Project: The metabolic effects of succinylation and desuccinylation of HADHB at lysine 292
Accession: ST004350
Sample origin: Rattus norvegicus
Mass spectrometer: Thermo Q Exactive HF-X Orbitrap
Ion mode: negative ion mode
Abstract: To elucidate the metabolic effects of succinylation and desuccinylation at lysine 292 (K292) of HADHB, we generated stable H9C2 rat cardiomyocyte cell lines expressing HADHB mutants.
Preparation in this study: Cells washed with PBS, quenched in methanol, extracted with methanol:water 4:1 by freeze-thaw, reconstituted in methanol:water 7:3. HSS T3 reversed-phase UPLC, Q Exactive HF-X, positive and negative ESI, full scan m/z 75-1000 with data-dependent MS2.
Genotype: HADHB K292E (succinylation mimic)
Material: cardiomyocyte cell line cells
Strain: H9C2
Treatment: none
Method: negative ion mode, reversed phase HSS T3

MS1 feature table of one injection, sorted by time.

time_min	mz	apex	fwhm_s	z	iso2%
3.82	197.081	5.6e5	24	-	-
3.82	204.066	5.4e5	6	-	-
3.82	181.050	5.3e5	17	-	-
3.82	155.045	5.3e5	7	-	-
3.82	645.819	4.9e5	5	-	-
3.83	167.070	6.5e5	23	-	-
3.83	96.962	5.8e5	7	-	-
3.83	323.028	5.3e5	23	-	-
3.83	565.765	5.1e5	5	-	-
3.84	688.604	2.1e6	6	3	-
3.84	424.154	1.6e6	6	-	-
3.84	192.958	5.9e5	99	-	-
3.84	595.250	4.7e5	5	-	-
3.85	288.127	1.8e6	5	1	-
3.85	609.800	5.3e5	5	-	-
3.87	123.044	1.8e6	5	-	-
3.87	151.025	1.1e6	16	-	-
3.87	193.086	7.9e5	8	-	-
3.87	337.079	7.6e5	5	-	-
3.87	166.016	5.1e5	8	-	-
3.87	408.123	4.4e5	6	-	-
3.88	131.071	3.2e6	8	1	-
3.88	217.002	2.6e6	79	-	-
3.88	155.001	1.6e6	86	-	-
3.88	217.107	6.8e5	15	-	-
3.88	149.096	6.0e5	7	-	-
3.88	437.186	5.1e5	4	-	-
3.89	473.164	7.5e5	6	-	-
3.89	200.128	5.9e5	6	-	-
3.89	194.988	4.4e5	33	-	-
3.90	388.153	8.1e5	9	-	-
3.90	229.108	6.4e5	7	-	-
3.90	261.134	6.2e5	6	-	-
3.92	371.060	1.5e6	11	1	-
3.92	96.977	7.6e5	5	-	-
3.92	272.089	4.3e5	27	-	-
3.93	494.164	1.1e6	7	-	-
3.93	239.090	8.5e5	19	-	-
3.93	139.075	4.8e5	15	-	-
3.94	88.039	5.0e6	219	-	-
3.94	355.045	2.0e6	10	1	-
3.94	343.088	1.3e6	6	-	-
3.94	405.088	9.7e5	7	-	-
3.94	324.091	8.1e5	8	-	-
3.94	518.216	7.4e5	8	-	-
3.94	213.112	7.1e5	15	-	-
3.94	365.069	6.7e5	6	-	-
3.94	112.998	5.4e5	34	-	-
3.94	175.097	5.0e5	16	-	-
3.94	140.994	4.4e5	33	-	-
3.95	530.125	1.4e6	6	1	-
3.95	644.817	1.1e6	4	2	-
3.95	231.123	1.0e6	8	-	-
3.95	411.006	9.7e5	8	-	-
3.95	201.113	9.0e5	26	-	-
3.95	389.116	7.8e5	7	-	-
3.95	134.024	6.0e5	6	-	-
3.95	558.213	5.7e5	5	-	-
3.95	427.071	4.8e5	7	-	-
3.95	362.106	4.6e5	5	-	-
3.97	237.076	4.1e6	7	1	-
3.97	432.181	1.2e6	8	-	-
3.97	502.234	8.9e5	5	-	-
3.97	470.159	8.2e5	7	-	-
3.97	667.316	8.1e5	6	-	-
3.97	667.243	5.2e5	5	-	-
3.97	475.222	4.8e5	5	-	-
3.97	138.026	4.6e5	8	-	-
3.98	871.933	2.0e6	5	2	-
3.98	179.070	1.2e6	8	-	-
3.98	266.086	9.8e5	7	-	-
3.98	188.108	9.2e5	8	-	-
3.98	211.096	8.0e5	27	-	-
3.98	473.005	7.2e5	8	-	-
3.99	542.125	1.2e6	5	-	-
3.99	176.092	5.3e5	5	-	-
3.99	225.007	4.5e5	5	-	-
4.00	96.976	6.6e5	4	-	-
4.02	313.094	3.7e6	5	1	-
4.02	375.030	1.5e6	9	-	-
4.02	303.138	1.4e6	5	-	-
4.02	335.108	6.9e5	6	-	-
4.02	282.966	6.4e5	7	-	-
4.02	201.024	6.1e5	18	-	-
4.02	88.261	4.5e5	9	-	-
4.03	333.111	2.3e6	8	-	-
4.03	628.343	1.4e6	5	2	-
4.03	97.065	6.6e5	35	-	-
4.04	357.154	3.4e6	7	1	-
4.05	189.113	1.7e6	11	-	-
4.05	372.214	4.7e5	6	-	-
4.05	78.961	4.3e5	8	-	-
4.07	891.865	1.6e6	5	2	-
4.07	297.001	1.5e6	7	-	-
4.07	315.174	6.7e5	4	-	-
4.07	163.075	5.4e5	34	-	-
4.08	147.044	1.2e6	5	-	-
4.08	160.039	4.4e5	6	-	-
4.09	317.002	5.4e6	5	1	-
4.09	292.960	4.5e6	7	-	-
